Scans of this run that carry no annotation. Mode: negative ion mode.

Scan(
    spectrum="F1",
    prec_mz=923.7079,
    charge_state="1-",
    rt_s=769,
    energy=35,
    peak_list=[
    (103.8484, 190),
    (117.0849, 248),
    (127.1195, 274),
    (135.8356, 233),
    (142.8366, 259),
    (304.0392, 348),
    (448.1889, 371),
    (723.5584, 408),
    (743.6016, 436),
    (744.6088, 577),
    (745.6071, 1000),
    (774.0168, 361),
    (798.9625, 348),
    (877.7035, 947)
]
)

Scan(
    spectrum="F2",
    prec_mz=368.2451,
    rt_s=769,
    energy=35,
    peak_list=[
    (178.1725, 406),
    (223.0406, 411),
    (224.0759, 547),
    (296.0968, 761),
    (324.0912, 1000)
]
)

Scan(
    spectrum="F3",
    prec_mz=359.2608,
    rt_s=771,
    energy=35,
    peak_list=[
    (65.9322, 536),
    (71.9299, 550),
    (71.9520, 457),
    (86.9618, 468),
    (129.1297, 469),
    (142.9605, 458),
    (267.2767, 552),
    (331.2665, 1000),
    (345.3057, 477)
]
)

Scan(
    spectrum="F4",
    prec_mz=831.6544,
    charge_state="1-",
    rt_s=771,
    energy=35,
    peak_list=[
    (101.0804, 567),
    (101.9785, 470),
    (106.9695, 546),
    (117.0709, 581),
    (156.8295, 826),
    (161.9502, 664),
    (210.1377, 791),
    (218.7897, 790),
    (258.2495, 1000),
    (463.4648, 850),
    (497.1640, 930),
    (527.8422, 869),
    (535.9319, 857),
    (615.7794, 917)
]
)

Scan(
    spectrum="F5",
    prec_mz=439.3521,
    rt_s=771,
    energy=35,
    peak_list=[
    (114.8546, 685),
    (166.9231, 1000),
    (173.9061, 708),
    (178.0604, 719),
    (221.2787, 709),
    (234.9101, 818),
    (257.2930, 701),
    (356.2929, 630),
    (426.5075, 684)
]
)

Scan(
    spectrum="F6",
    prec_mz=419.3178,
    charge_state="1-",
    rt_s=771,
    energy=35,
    peak_list=[
    (89.0238, 559),
    (109.9173, 654),
    (169.7905, 596),
    (211.1677, 499),
    (211.9496, 550),
    (218.8506, 573),
    (276.7537, 533),
    (351.3087, 621),
    (357.2815, 1000)
]
)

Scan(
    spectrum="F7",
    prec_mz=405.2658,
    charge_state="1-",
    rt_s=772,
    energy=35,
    peak_list=[
    (173.9571, 81),
    (244.0668, 56),
    (290.1736, 75),
    (331.2664, 96),
    (332.2684, 1000),
    (357.0451, 60),
    (360.2628, 124)
]
)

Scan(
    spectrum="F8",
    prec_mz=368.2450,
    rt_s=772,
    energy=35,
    peak_list=[
    (62.6870, 188),
    (64.3798, 176),
    (71.6742, 171),
    (90.5228, 182),
    (95.3373, 179),
    (96.9291, 169),
    (173.4003, 419),
    (173.4095, 1000)
]
)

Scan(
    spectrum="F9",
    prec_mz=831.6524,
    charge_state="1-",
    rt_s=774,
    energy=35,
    peak_list=[
    (126.0297, 477),
    (147.8759, 405),
    (168.1373, 448),
    (173.0816, 485),
    (188.1187, 516),
    (312.9682, 573),
    (699.5579, 1000),
    (797.9249, 743)
]
)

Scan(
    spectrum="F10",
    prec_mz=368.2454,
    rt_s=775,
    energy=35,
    peak_list=[
    (77.9929, 449),
    (142.9488, 445),
    (224.0763, 679),
    (292.7563, 485),
    (296.0967, 502),
    (324.0926, 1000)
]
)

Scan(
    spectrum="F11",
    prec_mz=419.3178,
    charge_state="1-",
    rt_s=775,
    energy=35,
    peak_list=[
    (80.0239, 272),
    (103.8537, 317),
    (208.0604, 317),
    (357.2817, 1000),
    (395.0046, 379)
]
)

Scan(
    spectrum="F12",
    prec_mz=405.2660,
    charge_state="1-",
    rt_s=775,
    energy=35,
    peak_list=[
    (76.0539, 63),
    (82.0173, 68),
    (154.8501, 77),
    (168.0792, 75),
    (312.2740, 69),
    (329.9326, 64),
    (331.2663, 107),
    (332.2685, 1000),
    (340.7997, 69),
    (348.2258, 65)
]
)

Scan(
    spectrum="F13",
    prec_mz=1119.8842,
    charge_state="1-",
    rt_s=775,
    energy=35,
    peak_list=[
    (110.1325, 115),
    (185.8960, 142),
    (299.2337, 174),
    (334.9438, 187),
    (525.8760, 162),
    (551.9082, 158),
    (641.4582, 172),
    (910.5828, 169),
    (941.7805, 1000),
    (1055.8699, 207)
]
)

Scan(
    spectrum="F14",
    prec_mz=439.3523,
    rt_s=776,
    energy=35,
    peak_list=[
    (166.9234, 1000),
    (174.9553, 720),
    (206.7986, 548),
    (234.9107, 703)
]
)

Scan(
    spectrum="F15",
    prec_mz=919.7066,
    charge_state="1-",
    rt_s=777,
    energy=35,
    peak_list=[
    (610.5096, 26),
    (628.5233, 26),
    (741.6042, 154),
    (742.6072, 1000),
    (874.7026, 380)
]
)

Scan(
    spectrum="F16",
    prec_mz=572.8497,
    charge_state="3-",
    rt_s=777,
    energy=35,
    peak_list=[
    (164.9263, 420),
    (173.4060, 1000),
    (174.9549, 284),
    (232.9133, 287),
    (242.9424, 202),
    (259.4781, 101),
    (300.9003, 217),
    (368.8872, 364),
    (371.8992, 101),
    (477.4252, 118),
    (505.1802, 98),
    (858.6492, 108),
    (887.8572, 114),
    (1518.8973, 110)
]
)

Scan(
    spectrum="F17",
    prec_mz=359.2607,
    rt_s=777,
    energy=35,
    peak_list=[
    (63.9433, 381),
    (69.9303, 377),
    (123.9881, 345),
    (154.8975, 1000),
    (164.9264, 957),
    (222.8853, 370),
    (274.8146, 383),
    (293.2178, 376),
    (331.2661, 958)
]
)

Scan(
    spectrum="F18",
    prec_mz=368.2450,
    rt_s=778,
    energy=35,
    peak_list=[
    (64.9948, 265),
    (86.9305, 251),
    (87.9281, 269),
    (120.0365, 258),
    (156.8460, 276),
    (194.9463, 278),
    (199.0438, 313),
    (211.1741, 310),
    (224.0756, 579),
    (296.0983, 270),
    (324.0916, 1000)
]
)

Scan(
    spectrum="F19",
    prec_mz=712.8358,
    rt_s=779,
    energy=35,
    peak_list=[
    (174.9565, 699),
    (223.8201, 126),
    (304.9143, 1000),
    (348.9248, 127),
    (369.9434, 131),
    (440.8894, 164),
    (612.2852, 128)
]
)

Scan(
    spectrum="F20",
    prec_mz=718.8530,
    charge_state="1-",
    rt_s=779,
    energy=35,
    peak_list=[
    (174.9564, 1000),
    (242.9435, 383),
    (270.0144, 214),
    (278.3145, 219),
    (310.9301, 432),
    (378.9186, 469),
    (420.4742, 220),
    (422.0442, 213),
    (565.0729, 208),
    (587.3181, 217)
]
)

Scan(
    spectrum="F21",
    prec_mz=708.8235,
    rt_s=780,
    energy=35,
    peak_list=[
    (85.0885, 321),
    (140.0832, 351),
    (142.9308, 334),
    (164.9272, 1000),
    (167.1304, 305),
    (174.9561, 532),
    (232.9139, 493),
    (315.1017, 368),
    (368.8895, 671),
    (437.3594, 420),
    (677.5043, 346)
]
)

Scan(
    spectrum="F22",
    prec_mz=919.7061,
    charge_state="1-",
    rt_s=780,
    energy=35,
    peak_list=[
    (609.5064, 26),
    (610.5117, 41),
    (741.6050, 201),
    (742.6072, 1000),
    (874.7028, 485)
]
)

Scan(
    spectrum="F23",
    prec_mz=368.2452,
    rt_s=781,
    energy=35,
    peak_list=[
    (134.9915, 254),
    (177.1536, 286),
    (221.0282, 298),
    (224.0760, 525),
    (227.1024, 320),
    (265.2707, 286),
    (296.0968, 618),
    (324.0923, 1000)
]
)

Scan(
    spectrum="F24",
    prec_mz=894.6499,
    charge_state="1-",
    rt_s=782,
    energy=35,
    peak_list=[
    (139.0325, 617),
    (150.8509, 637),
    (159.0955, 769),
    (168.8540, 702),
    (250.2934, 957),
    (258.9846, 772),
    (290.2060, 873),
    (290.2253, 779),
    (309.6723, 836),
    (450.7624, 894),
    (698.4353, 1000),
    (891.9414, 864)
]
)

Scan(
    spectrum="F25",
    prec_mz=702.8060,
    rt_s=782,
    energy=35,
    peak_list=[
    (118.9206, 369),
    (126.8684, 502),
    (158.1042, 381),
    (164.9275, 498),
    (169.8273, 490),
    (174.9558, 666),
    (281.9211, 443),
    (294.8853, 855),
    (304.9128, 1000),
    (472.1274, 418),
    (542.7988, 468)
]
)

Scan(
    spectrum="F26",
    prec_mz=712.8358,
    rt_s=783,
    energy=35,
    peak_list=[
    (142.1424, 145),
    (174.9563, 525),
    (189.9494, 130),
    (304.9146, 1000),
    (372.9026, 177),
    (440.8896, 237),
    (659.3115, 130)
]
)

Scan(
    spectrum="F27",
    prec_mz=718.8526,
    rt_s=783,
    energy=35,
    peak_list=[
    (94.0380, 162),
    (174.9565, 1000),
    (203.0370, 172),
    (216.8605, 172),
    (242.9444, 545),
    (264.8538, 182),
    (310.9301, 300),
    (354.3712, 193),
    (366.2001, 189),
    (378.9180, 376),
    (433.7191, 176),
    (672.3573, 228)
]
)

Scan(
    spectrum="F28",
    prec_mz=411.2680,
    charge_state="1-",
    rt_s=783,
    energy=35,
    peak_list=[
    (78.9184, 263),
    (104.7349, 117),
    (122.8144, 135),
    (122.8190, 146),
    (147.2844, 143),
    (147.2926, 123),
    (147.3029, 186),
    (147.3114, 489),
    (147.3212, 266),
    (147.3299, 167),
    (147.3403, 131),
    (173.4069, 1000),
    (212.6301, 128),
    (284.5490, 137)
]
)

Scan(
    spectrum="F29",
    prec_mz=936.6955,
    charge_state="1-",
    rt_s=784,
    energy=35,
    peak_list=[
    (98.0882, 517),
    (103.9550, 623),
    (174.0179, 774),
    (389.0126, 1000),
    (508.8342, 949),
    (576.7390, 938)
]
)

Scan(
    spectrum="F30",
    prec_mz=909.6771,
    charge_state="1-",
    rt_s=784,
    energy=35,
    peak_list=[
    (97.0101, 402),
    (108.0667, 575),
    (120.8974, 517),
    (148.1322, 545),
    (167.1756, 617),
    (176.1140, 736),
    (211.1450, 712),
    (231.1562, 687),
    (261.2077, 990),
    (394.4800, 807),
    (401.9582, 1000),
    (419.9429, 800),
    (779.2067, 826)
]
)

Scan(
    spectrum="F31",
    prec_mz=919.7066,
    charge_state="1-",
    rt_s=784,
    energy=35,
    peak_list=[
    (609.5098, 20),
    (610.5083, 33),
    (741.6045, 232),
    (742.6072, 1000),
    (874.7033, 427)
]
)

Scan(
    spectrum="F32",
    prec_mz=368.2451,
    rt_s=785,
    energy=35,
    peak_list=[
    (82.0117, 422),
    (109.0169, 401),
    (123.0985, 492),
    (126.9997, 428),
    (262.2829, 425),
    (296.0964, 560),
    (298.0200, 435),
    (324.0915, 1000)
]
)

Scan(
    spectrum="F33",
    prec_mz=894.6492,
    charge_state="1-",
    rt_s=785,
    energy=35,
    peak_list=[
    (116.0736, 451),
    (167.0491, 731),
    (176.9158, 757),
    (219.2683, 686),
    (221.9479, 713),
    (266.8667, 759),
    (272.9036, 744),
    (333.0528, 750),
    (397.7386, 898),
    (620.0146, 824),
    (833.0468, 1000)
]
)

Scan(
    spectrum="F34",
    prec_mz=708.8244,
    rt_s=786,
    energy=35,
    peak_list=[
    (164.9273, 1000),
    (174.9561, 903),
    (232.9143, 836),
    (242.9440, 639),
    (300.9026, 767),
    (316.2601, 517),
    (368.8900, 890),
    (529.5887, 475)
]
)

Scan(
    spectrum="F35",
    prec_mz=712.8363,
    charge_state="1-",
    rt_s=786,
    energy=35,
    peak_list=[
    (89.9472, 121),
    (174.9563, 474),
    (188.9037, 141),
    (212.1477, 128),
    (304.9146, 1000),
    (372.9014, 335),
    (440.8895, 376)
]
)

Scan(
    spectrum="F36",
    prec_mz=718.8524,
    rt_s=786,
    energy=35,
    peak_list=[
    (85.0135, 166),
    (97.9850, 181),
    (108.0927, 193),
    (160.9210, 155),
    (174.9565, 1000),
    (242.9430, 374),
    (310.9314, 260),
    (378.9183, 253)
]
)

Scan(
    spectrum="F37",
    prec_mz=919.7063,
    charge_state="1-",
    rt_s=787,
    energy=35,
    peak_list=[
    (610.5108, 32),
    (741.6041, 194),
    (742.6064, 1000),
    (874.7024, 399)
]
)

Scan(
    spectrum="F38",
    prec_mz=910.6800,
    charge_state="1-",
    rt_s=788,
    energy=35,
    peak_list=[
    (115.9005, 645),
    (129.1401, 511),
    (160.8909, 558),
    (224.1591, 788),
    (340.0506, 786),
    (470.2824, 1000)
]
)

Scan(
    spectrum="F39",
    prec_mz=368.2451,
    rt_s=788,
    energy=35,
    peak_list=[
    (162.1952, 405),
    (173.1431, 443),
    (193.1795, 398),
    (224.0766, 516),
    (296.0972, 651),
    (324.0923, 1000)
]
)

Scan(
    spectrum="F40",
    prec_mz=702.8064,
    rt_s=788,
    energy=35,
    peak_list=[
    (122.8308, 341),
    (136.9962, 350),
    (142.9600, 323),
    (164.9276, 514),
    (167.0444, 313),
    (174.9560, 581),
    (177.9956, 347),
    (294.8851, 573),
    (304.9138, 1000)
]
)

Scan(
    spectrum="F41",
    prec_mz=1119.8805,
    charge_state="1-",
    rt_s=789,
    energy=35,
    peak_list=[
    (107.9914, 41),
    (157.8632, 63),
    (274.9582, 67),
    (384.3525, 63),
    (474.1783, 73),
    (501.2391, 77),
    (788.5640, 80),
    (941.7809, 1000),
    (1040.4180, 84)
]
)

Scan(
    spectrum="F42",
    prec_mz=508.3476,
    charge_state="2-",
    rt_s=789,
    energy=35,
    peak_list=[
    (122.7505, 32),
    (146.9602, 38),
    (173.4034, 472),
    (173.4129, 106),
    (174.9549, 452),
    (210.6234, 33),
    (288.6469, 41),
    (291.1306, 37),
    (304.9121, 1000),
    (307.6357, 32),
    (372.8989, 124),
    (420.3388, 49),
    (456.6642, 39),
    (956.4380, 42)
]
)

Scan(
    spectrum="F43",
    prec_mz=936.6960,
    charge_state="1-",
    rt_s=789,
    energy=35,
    peak_list=[
    (95.0462, 473),
    (170.1821, 787),
    (185.0381, 806),
    (204.8103, 790),
    (248.1444, 930),
    (337.3004, 873),
    (354.7714, 949),
    (376.1860, 1000),
    (680.9455, 934),
    (877.0007, 979)
]
)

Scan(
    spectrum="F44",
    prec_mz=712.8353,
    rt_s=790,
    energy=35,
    peak_list=[
    (128.8350, 166),
    (154.9498, 170),
    (174.9561, 553),
    (294.3127, 184),
    (304.9143, 1000),
    (372.9006, 189),
    (440.8885, 237),
    (616.1509, 180)
]
)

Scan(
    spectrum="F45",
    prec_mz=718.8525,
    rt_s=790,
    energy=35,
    peak_list=[
    (101.1236, 207),
    (146.9612, 248),
    (174.9563, 1000),
    (242.9439, 599),
    (310.9308, 345),
    (330.2762, 206),
    (336.2674, 190),
    (378.9178, 430),
    (447.2084, 197),
    (541.0789, 214),
    (654.3527, 200),
    (672.3605, 280)
]
)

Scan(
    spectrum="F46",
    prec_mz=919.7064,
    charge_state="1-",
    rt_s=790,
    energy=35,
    peak_list=[
    (609.5090, 20),
    (610.5114, 31),
    (627.5197, 21),
    (741.6045, 191),
    (742.6072, 1000),
    (874.7033, 447)
]
)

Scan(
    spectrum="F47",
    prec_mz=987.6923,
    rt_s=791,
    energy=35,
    peak_list=[
    (112.9850, 42),
    (239.2739, 22),
    (473.9250, 24),
    (687.4827, 31),
    (923.7680, 40),
    (941.7800, 1000)
]
)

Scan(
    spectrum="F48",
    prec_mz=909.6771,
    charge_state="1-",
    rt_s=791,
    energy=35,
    peak_list=[
    (97.9688, 405),
    (106.8537, 460),
    (120.8995, 591),
    (140.1619, 720),
    (173.9197, 739),
    (298.7619, 724),
    (530.4717, 816),
    (650.9048, 1000)
]
)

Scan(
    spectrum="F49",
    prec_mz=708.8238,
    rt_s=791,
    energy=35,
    peak_list=[
    (89.0054, 399),
    (89.9481, 387),
    (164.9274, 928),
    (174.9559, 658),
    (195.7770, 381),
    (232.9145, 549),
    (242.9435, 508),
    (243.9468, 510),
    (300.9029, 495),
    (343.1063, 483),
    (368.8895, 1000),
    (398.9673, 499)
]
)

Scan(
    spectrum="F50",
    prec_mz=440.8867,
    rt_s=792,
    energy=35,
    peak_list=[
    (84.8729, 43),
    (146.9604, 334),
    (174.9551, 1000),
    (304.9124, 813),
    (343.8527, 53),
    (394.4325, 51)
]
)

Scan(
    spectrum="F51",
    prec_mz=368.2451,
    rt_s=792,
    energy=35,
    peak_list=[
    (70.0371, 265),
    (100.9388, 248),
    (114.8545, 228),
    (122.8612, 295),
    (224.0759, 478),
    (244.2986, 261),
    (296.0972, 430),
    (324.0915, 1000)
]
)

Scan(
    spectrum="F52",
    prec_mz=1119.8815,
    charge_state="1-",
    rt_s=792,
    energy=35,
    peak_list=[
    (129.0520, 72),
    (246.1390, 71),
    (264.8168, 72),
    (296.2564, 73),
    (941.7792, 1000)
]
)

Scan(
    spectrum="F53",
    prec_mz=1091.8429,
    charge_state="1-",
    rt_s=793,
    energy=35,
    peak_list=[
    (366.4349, 684),
    (605.0414, 752),
    (921.0183, 832),
    (947.3719, 1000),
    (1025.9791, 788)
]
)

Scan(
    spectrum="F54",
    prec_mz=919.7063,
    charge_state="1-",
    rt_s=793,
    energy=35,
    peak_list=[
    (609.5045, 23),
    (610.5108, 34),
    (741.6047, 200),
    (742.6073, 1000),
    (874.7032, 488)
]
)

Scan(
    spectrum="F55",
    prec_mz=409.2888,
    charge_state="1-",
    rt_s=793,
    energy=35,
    peak_list=[
    (73.6116, 106),
    (105.1413, 118),
    (113.6449, 125),
    (149.7039, 142),
    (158.5606, 118),
    (164.4348, 126),
    (173.4053, 1000),
    (225.4122, 139),
    (240.7277, 110)
]
)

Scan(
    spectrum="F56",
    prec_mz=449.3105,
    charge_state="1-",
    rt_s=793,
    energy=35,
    peak_list=[
    (69.0010, 736),
    (69.0059, 773),
    (74.0100, 714),
    (218.2390, 922),
    (255.0823, 818),
    (257.0558, 724),
    (323.7223, 780),
    (399.3614, 1000)
]
)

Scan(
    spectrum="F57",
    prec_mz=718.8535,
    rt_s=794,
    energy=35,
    peak_list=[
    (95.9841, 134),
    (161.9115, 141),
    (174.9563, 1000),
    (242.9438, 402),
    (246.0068, 137),
    (250.1139, 140),
    (310.9318, 389),
    (378.9191, 385),
    (561.1764, 141),
    (590.2162, 142)
]
)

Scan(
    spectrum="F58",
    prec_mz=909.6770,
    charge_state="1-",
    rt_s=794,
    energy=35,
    peak_list=[
    (115.9159, 475),
    (118.0317, 458),
    (220.1325, 729),
    (235.7545, 723),
    (263.2286, 864),
    (294.7572, 779),
    (366.6901, 748),
    (650.5572, 1000),
    (737.6561, 996),
    (870.9839, 975)
]
)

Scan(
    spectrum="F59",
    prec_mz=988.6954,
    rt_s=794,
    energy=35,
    peak_list=[
    (112.9850, 33),
    (178.8619, 26),
    (349.2069, 32),
    (419.8794, 31),
    (688.4877, 34),
    (942.6732, 40),
    (942.7829, 1000)
]
)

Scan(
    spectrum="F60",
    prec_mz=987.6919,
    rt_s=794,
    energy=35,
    peak_list=[
    (112.9847, 52),
    (152.0692, 22),
    (168.9629, 25),
    (203.8179, 25),
    (419.3243, 27),
    (511.9620, 28),
    (615.1133, 26),
    (778.4167, 28),
    (819.5775, 29),
    (923.7665, 35),
    (941.7804, 1000)
]
)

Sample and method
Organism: Homo sapiens
MS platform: Obitrap ID-X Tribrid
This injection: time: 2-10 days (fresh, pre-placement); method: HILIC, negative ESI, metabolomics; material: tibial bone; clinical group: deceased body donor; decomposition stage: Fresh
Dataset: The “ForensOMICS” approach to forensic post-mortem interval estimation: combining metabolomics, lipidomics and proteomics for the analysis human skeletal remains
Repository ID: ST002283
